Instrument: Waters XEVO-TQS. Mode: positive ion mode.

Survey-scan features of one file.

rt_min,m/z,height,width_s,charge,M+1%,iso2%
2.13,226.142,1.1e7,44,-,-,-
2.13,158.041,1.0e7,25,-,-,-
2.13,226.206,1.0e7,44,-,-,-
2.13,274.722,9.9e6,54,-,-,-
2.13,358.697,8.8e6,41,-,-,-
2.18,136.087,2.7e7,57,-,-,-
2.18,136.151,2.7e7,57,-,-,-
2.18,139.927,2.6e7,57,-,-,-
2.18,139.863,2.5e7,57,-,-,-
2.18,122.262,2.2e7,54,-,-,-
2.18,139.735,2.1e7,41,-,-,-
2.18,225.822,1.3e7,35,-,-,-
2.18,226.078,1.3e7,32,-,-,-
2.18,274.978,1.1e7,44,-,-,-
2.18,359.017,1.0e7,38,-,-,-
2.18,157.849,1.0e7,35,-,-,-
2.18,157.721,9.9e6,41,-,-,-
2.18,275.234,9.8e6,41,-,-,-
2.18,386.027,9.7e6,32,-,-,-
2.18,157.785,9.3e6,38,-,-,-
2.18,358.761,9.3e6,51,-,-,-
2.18,226.270,9.1e6,41,-,-,-
2.18,401.836,9.1e6,35,-,-,-
2.18,225.630,9.0e6,41,-,-,-
2.18,359.145,8.7e6,41,-,-,-
2.18,314.917,8.6e6,44,-,-,-
2.18,302.884,8.4e6,38,-,-,-
2.18,157.657,8.3e6,38,-,-,-
2.18,225.566,8.1e6,32,-,-,-
2.18,274.530,8.0e6,47,-,-,-
2.23,139.799,2.3e7,38,-,-,-
2.23,140.055,2.1e7,38,-,-,-
2.23,123.990,1.9e7,22,-,-,-
2.23,139.671,1.9e7,41,-,-,-
2.23,140.119,1.9e7,38,-,-,-
2.23,139.607,1.8e7,57,-,-,-
2.23,140.183,1.8e7,63,-,-,-
2.23,346.152,1.2e7,44,-,-,-
2.23,386.091,1.1e7,28,-,-,-
2.23,157.913,1.1e7,35,-,-,-
